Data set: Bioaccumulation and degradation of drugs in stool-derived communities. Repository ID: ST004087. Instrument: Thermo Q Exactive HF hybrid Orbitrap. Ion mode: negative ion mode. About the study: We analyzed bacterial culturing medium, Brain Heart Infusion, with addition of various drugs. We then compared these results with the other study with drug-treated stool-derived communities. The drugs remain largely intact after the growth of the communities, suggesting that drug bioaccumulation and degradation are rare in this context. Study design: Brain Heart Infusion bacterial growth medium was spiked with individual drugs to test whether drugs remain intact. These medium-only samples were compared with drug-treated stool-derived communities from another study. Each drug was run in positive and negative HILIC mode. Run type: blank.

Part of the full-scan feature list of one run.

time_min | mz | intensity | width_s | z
2.40 | 61.997 | 5.4e4 | 3 | -
2.40 | 476.737 | 3.4e4 | 2 | -
2.40 | 374.817 | 3.2e4 | 6 | -
2.40 | 205.029 | 2.9e4 | 6 | -
2.41 | 144.943 | 1.9e5 | 10 | -
2.41 | 207.918 | 1.8e5 | 10 | -
2.41 | 330.807 | 1.7e5 | 6 | 1
2.41 | 196.894 | 1.0e5 | 10 | -
2.41 | 326.830 | 8.1e4 | 6 | -
2.41 | 408.784 | 5.9e4 | 4 | -
2.41 | 188.912 | 5.8e4 | 9 | -
2.41 | 89.940 | 5.1e4 | 8 | -
2.41 | 84.008 | 4.4e4 | 9 | -
2.41 | 518.738 | 4.2e4 | 4 | -
2.41 | 484.790 | 4.0e4 | 8 | -
2.41 | 262.002 | 3.7e4 | 6 | -
2.41 | 394.817 | 3.6e4 | 2 | -
2.41 | 233.970 | 3.5e4 | 13 | -
2.41 | 310.902 | 3.3e4 | 13 | -
2.41 | 488.766 | 2.9e4 | 3 | -
2.41 | 467.787 | 2.8e4 | 4 | -
2.41 | 101.951 | 2.4e4 | 3 | -
2.42 | 418.813 | 1.8e5 | 3 | -
2.42 | 384.846 | 1.5e5 | 6 | -
2.42 | 232.925 | 1.3e5 | 12 | -
2.42 | 358.846 | 1.2e5 | 4 | -
2.42 | 385.845 | 1.1e5 | 4 | -
2.42 | 486.766 | 9.4e4 | 4 | -
2.42 | 424.797 | 8.4e4 | 4 | -
2.42 | 398.794 | 7.6e4 | 8 | -
2.42 | 307.856 | 6.8e4 | 7 | -
2.42 | 482.789 | 6.1e4 | 5 | -
2.42 | 390.837 | 5.6e4 | 9 | -
2.42 | 502.761 | 4.9e4 | 4 | -
2.42 | 342.824 | 4.9e4 | 6 | -
2.42 | 159.029 | 4.8e4 | 2 | -
2.42 | 103.919 | 4.6e4 | 11 | -
2.42 | 417.805 | 4.2e4 | 9 | -
2.42 | 335.862 | 4.1e4 | 5 | -
2.42 | 554.754 | 3.7e4 | 2 | -
2.42 | 364.872 | 3.0e4 | 4 | -
2.42 | 219.962 | 2.9e4 | 4 | -
2.42 | 349.013 | 2.8e4 | 4 | -
2.42 | 275.906 | 2.8e4 | 7 | -
2.42 | 296.941 | 2.7e4 | 4 | -
2.42 | 189.040 | 2.5e4 | 2 | -
2.42 | 286.951 | 2.4e5 | 6 | -
2.42 | 112.963 | 2.0e5 | 3 | -
2.42 | 87.924 | 9.8e4 | 9 | -
2.42 | 145.941 | 9.7e4 | 10 | -
2.42 | 147.938 | 5.8e4 | 9 | -
2.42 | 242.907 | 5.3e4 | 9 | -
2.42 | 168.980 | 4.5e4 | 12 | -
2.42 | 389.810 | 4.2e4 | 10 | -
2.42 | 233.924 | 2.4e4 | 7 | -
2.43 | 123.901 | 1.5e5 | 10 | -
2.43 | 454.829 | 4.0e4 | 8 | -
2.43 | 234.921 | 3.6e4 | 7 | -
2.43 | 115.003 | 3.6e4 | 5 | -
2.43 | 237.949 | 3.2e4 | 4 | -
2.44 | 301.018 | 1.7e5 | 2 | -
2.44 | 293.992 | 1.6e5 | 2 | -
2.44 | 210.931 | 1.6e5 | 12 | -
2.44 | 94.980 | 1.4e5 | 17 | -
2.44 | 447.955 | 1.3e5 | 2 | -
2.44 | 235.953 | 9.2e4 | 5 | -
2.44 | 283.964 | 8.7e4 | 2 | -
2.44 | 125.900 | 6.8e4 | 5 | -
2.44 | 497.937 | 5.9e4 | 2 | -
2.44 | 142.978 | 4.6e4 | 12 | -
2.44 | 122.989 | 4.2e4 | 9 | -
2.44 | 319.015 | 3.8e4 | 2 | -
2.44 | 256.019 | 3.8e4 | 2 | -
2.44 | 306.020 | 3.5e4 | 2 | -
2.44 | 120.038 | 3.2e4 | 5 | -
2.44 | 91.938 | 2.7e4 | 3 | -
2.44 | 82.971 | 2.7e4 | 5 | -
2.44 | 173.093 | 2.3e4 | 6 | -
2.45 | 370.012 | 2.2e5 | 3 | 1
2.45 | 300.029 | 1.4e5 | 2 | -
2.45 | 224.081 | 1.3e5 | 2 | -
2.45 | 144.991 | 1.1e5 | 9 | -
2.45 | 281.967 | 1.0e5 | 2 | -
2.45 | 267.010 | 8.8e4 | 5 | -
2.45 | 98.906 | 7.2e4 | 9 | -
2.45 | 209.934 | 3.9e4 | 8 | -
2.45 | 311.169 | 3.9e4 | 13 | -
2.45 | 449.955 | 3.6e4 | 2 | -
2.45 | 221.903 | 3.4e4 | 3 | -
2.45 | 397.004 | 3.3e4 | 2 | -
2.45 | 126.019 | 2.7e4 | 5 | -
2.45 | 118.022 | 2.7e4 | 4 | -
2.45 | 363.029 | 2.5e4 | 4 | -
2.45 | 144.977 | 9.5e4 | 5 | -
2.45 | 191.928 | 7.7e4 | 10 | -
2.45 | 190.878 | 6.1e4 | 5 | -
2.45 | 290.942 | 4.1e4 | 5 | -
2.45 | 138.859 | 4.1e4 | 12 | -
2.45 | 337.843 | 3.7e4 | 2 | -
2.45 | 334.864 | 3.4e4 | 8 | -
2.45 | 234.872 | 3.2e4 | 4 | -
2.45 | 366.857 | 3.1e4 | 2 | -
2.46 | 289.886 | 2.3e5 | 8 | -
2.46 | 189.931 | 1.6e5 | 12 | -
2.46 | 341.836 | 1.4e5 | 3 | -
2.46 | 248.922 | 4.3e4 | 3 | -
2.46 | 300.912 | 4.3e4 | 14 | -
2.46 | 257.913 | 3.8e4 | 5 | -
2.46 | 145.930 | 3.1e4 | 18 | -
2.46 | 355.020 | 3.0e4 | 8 | -
2.46 | 148.942 | 2.5e4 | 6 | -
2.46 | 144.029 | 2.1e4 | 6 | -
2.47 | 188.941 | 1.6e5 | 5 | -
2.47 | 265.851 | 1.3e5 | 3 | -
2.47 | 229.874 | 1.1e5 | 4 | -
2.47 | 157.931 | 1.1e5 | 4 | -
2.47 | 349.867 | 1.0e5 | 9 | -
2.47 | 219.845 | 9.1e4 | 4 | -
2.47 | 338.859 | 8.3e4 | 7 | -
2.47 | 142.943 | 6.5e4 | 4 | -
2.47 | 249.019 | 6.5e4 | 6 | -
2.47 | 91.018 | 6.5e4 | 7 | -
2.47 | 174.828 | 5.9e4 | 4 | -
2.47 | 333.896 | 5.9e4 | 8 | -
2.47 | 143.951 | 4.9e4 | 5 | -
2.47 | 237.871 | 3.8e4 | 7 | -
2.47 | 348.859 | 3.2e4 | 3 | -
2.47 | 186.077 | 3.1e4 | 13 | -
2.47 | 340.854 | 3.0e4 | 7 | -
2.47 | 250.999 | 2.8e4 | 3 | -
2.47 | 233.930 | 2.6e5 | 5 | -
2.47 | 170.833 | 2.3e5 | 4 | -
2.47 | 146.923 | 1.7e5 | 5 | -
2.47 | 172.830 | 1.5e5 | 4 | -
2.47 | 206.905 | 1.4e5 | 4 | -
2.47 | 257.819 | 1.4e5 | 3 | -
2.47 | 235.003 | 1.4e5 | 5 | -
2.47 | 255.822 | 1.3e5 | 3 | -
2.47 | 267.848 | 9.4e4 | 3 | -
2.47 | 185.947 | 9.0e4 | 4 | -
2.47 | 202.929 | 7.5e4 | 4 | -
2.47 | 349.830 | 6.4e4 | 3 | -
2.47 | 221.842 | 5.4e4 | 3 | -
2.47 | 362.779 | 4.7e4 | 3 | -
2.47 | 259.816 | 4.6e4 | 2 | -
2.47 | 351.828 | 3.9e4 | 4 | -
2.47 | 311.833 | 3.9e4 | 3 | -
2.47 | 281.854 | 3.8e4 | 5 | -
2.47 | 265.014 | 3.4e4 | 4 | -
2.47 | 108.935 | 3.1e4 | 4 | -
2.47 | 160.061 | 3.1e4 | 20 | -
2.47 | 256.888 | 3.1e4 | 3 | -
2.47 | 457.799 | 2.9e4 | 2 | -
2.47 | 203.936 | 2.6e4 | 2 | -
2.47 | 290.885 | 2.5e4 | 7 | -
2.47 | 158.978 | 2.4e4 | 7 | -
2.47 | 462.805 | 2.1e4 | 4 | -
2.48 | 274.891 | 2.3e5 | 5 | -
2.48 | 299.919 | 1.8e5 | 5 | 1
2.48 | 372.808 | 1.7e5 | 4 | 1
2.48 | 144.976 | 1.3e5 | 2 | -
2.48 | 197.909 | 1.2e5 | 4 | -
2.48 | 186.933 | 1.1e5 | 5 | -
2.48 | 217.013 | 8.8e4 | 5 | -
2.48 | 294.831 | 8.8e4 | 4 | -
2.48 | 404.846 | 8.1e4 | 5 | -
2.48 | 307.896 | 7.9e4 | 9 | -
2.48 | 90.933 | 7.0e4 | 5 | -
2.48 | 198.988 | 6.7e4 | 2 | -
2.48 | 195.913 | 6.4e4 | 4 | -
2.48 | 199.850 | 6.1e4 | 2 | -
2.48 | 319.827 | 5.7e4 | 3 | -
2.48 | 362.875 | 5.5e4 | 7 | -
2.48 | 189.940 | 4.8e4 | 4 | -
2.48 | 197.852 | 3.6e4 | 2 | -
2.48 | 216.877 | 2.9e4 | 3 | -
2.48 | 393.850 | 2.6e4 | 2 | -
2.49 | 216.853 | 1.7e5 | 4 | -
2.49 | 215.876 | 1.6e5 | 3 | -
2.49 | 171.910 | 1.5e5 | 3 | -
2.49 | 168.836 | 1.4e5 | 4 | -
2.49 | 472.834 | 1.4e5 | 4 | -
2.49 | 202.997 | 9.0e4 | 3 | -
2.49 | 317.880 | 8.7e4 | 9 | -
2.49 | 347.832 | 7.1e4 | 4 | -
2.49 | 271.897 | 6.0e4 | 5 | -
2.49 | 506.772 | 5.5e4 | 3 | -
2.49 | 351.868 | 4.6e4 | 4 | -
2.49 | 143.915 | 4.6e4 | 4 | -
2.49 | 240.945 | 4.5e4 | 7 | -
2.49 | 440.795 | 4.4e4 | 3 | -
2.49 | 217.854 | 4.0e4 | 4 | -
2.49 | 196.877 | 3.9e4 | 2 | -
2.49 | 474.834 | 3.5e4 | 3 | -
2.49 | 385.833 | 3.2e4 | 8 | -
2.49 | 574.760 | 3.2e4 | 3 | -
2.49 | 201.957 | 3.0e4 | 5 | -
2.49 | 218.853 | 3.0e4 | 4 | -
2.49 | 332.848 | 2.3e4 | 3 | -
2.49 | 199.022 | 2.2e4 | 6 | -
